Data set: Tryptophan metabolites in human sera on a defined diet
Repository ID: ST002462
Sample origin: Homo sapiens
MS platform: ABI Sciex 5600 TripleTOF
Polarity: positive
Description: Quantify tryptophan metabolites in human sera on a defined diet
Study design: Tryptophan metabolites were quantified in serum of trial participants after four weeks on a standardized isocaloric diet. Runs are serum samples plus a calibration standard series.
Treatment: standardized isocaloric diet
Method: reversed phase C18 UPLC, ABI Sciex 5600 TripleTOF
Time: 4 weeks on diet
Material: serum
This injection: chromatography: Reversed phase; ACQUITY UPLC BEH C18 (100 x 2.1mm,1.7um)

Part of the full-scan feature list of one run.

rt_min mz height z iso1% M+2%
8.59 126.974 4.5e2 - - -
8.59 493.357 3.4e2 - - -
8.59 217.128 3.4e2 - - -
8.59 203.072 3.0e2 - - -
8.59 208.965 3.0e2 - - -
8.59 251.152 2.6e2 - - -
8.59 277.170 2.3e2 - - -
8.59 157.980 2.2e2 - - -
8.59 167.124 2.1e2 - - -
8.59 144.008 2.0e2 - - -
8.59 279.191 1.8e2 - - -
8.59 101.949 1.7e2 - - -
8.59 156.980 1.7e2 - - -
8.59 135.127 1.7e2 - - -
8.59 223.155 1.4e2 - - -
8.59 177.073 1.4e2 - - -
8.59 172.996 1.2e2 - - -
8.59 102.021 1.1e2 - - -
8.59 294.275 1.0e2 - - -
8.59 163.091 1.0e2 - - -
8.59 172.151 9.8e1 - - -
8.59 169.137 9.7e1 - - -
8.59 185.098 9.5e1 - - -
8.59 113.044 8.2e1 - - -
8.59 101.068 5.0e1 - - -
8.63 222.172 7.2e1 - - -
8.63 100.120 6.2e1 - - -
8.63 112.086 4.7e1 - - -
8.66 153.105 5.1e2 - - -
8.66 143.118 4.5e2 - - -
8.66 198.055 2.1e2 - - -
8.66 137.072 1.3e2 - - -
8.66 279.152 4.9e1 - - -
8.70 212.186 3.5e2 - - -
8.70 223.119 3.3e2 - - -
8.70 181.105 2.5e2 - - -
8.70 225.982 1.3e2 - - -
8.70 179.090 6.5e1 - - -
8.74 155.121 2.8e2 - - -
8.74 255.149 2.8e2 - - -
8.74 151.091 9.1e1 - - -
8.74 96.053 4.9e1 - - -
8.74 177.108 4.9e1 - - -
8.78 213.171 4.6e2 - - -
8.78 295.184 4.6e2 - - -
8.78 225.134 4.5e2 - - -
8.78 139.124 4.0e2 - - -
8.78 193.142 3.5e2 - - -
8.78 383.340 3.4e2 - - -
8.78 352.286 3.1e2 - - -
8.78 114.101 2.9e2 - - -
8.78 375.278 2.8e2 - - -
8.78 121.112 2.8e2 - - -
8.78 261.159 2.7e2 - - -
8.78 355.154 2.5e2 - - -
8.78 212.157 2.1e2 - - -
8.78 91.061 2.0e2 - - -
8.78 423.214 1.9e2 - - -
8.78 241.278 1.8e2 - - -
8.78 283.185 1.8e2 - - -
8.78 183.095 1.7e2 - - -
8.78 221.139 1.5e2 - - -
8.78 197.068 1.5e2 - - -
8.78 353.291 1.4e2 - - -
8.78 224.092 1.4e2 - - -
8.78 312.288 1.2e2 - - -
8.78 143.048 1.2e2 - - -
8.78 187.118 1.2e2 - - -
8.78 206.110 1.2e2 - - -
8.78 281.168 1.1e2 - - -
8.78 126.066 1.1e2 - - -
8.78 202.128 1.1e2 - - -
8.78 141.104 8.6e1 - - -
8.78 205.143 7.1e1 - - -
8.78 125.998 7.1e1 - - -
8.78 87.948 6.4e1 - - -
8.82 107.095 3.8e2 - - -
8.82 135.092 3.2e2 - - -
8.82 83.092 1.6e2 - - -
8.82 368.282 1.2e2 - - -
8.82 318.261 1.0e2 - - -
8.82 327.115 8.4e1 - - -
8.82 233.142 8.3e1 - - -
8.82 56.015 4.7e1 - - -
8.86 293.169 2.1e2 - - -
8.86 211.117 1.4e2 - - -
8.86 198.096 7.5e1 - - -
8.89 179.124 2.8e2 - - -
8.89 197.137 2.5e2 - - -
8.89 237.136 2.3e2 - - -
8.89 151.126 2.2e2 - - -
8.93 464.245 5.6e2 - - -
8.93 209.135 5.4e2 - - -
8.93 255.184 3.7e2 - - -
8.93 193.105 2.0e2 - - -
8.93 117.969 1.8e2 - - -
8.93 302.170 1.4e2 - - -
8.93 239.263 1.2e2 - - -
8.93 128.981 1.2e2 - - -
8.93 274.120 1.1e2 - - -
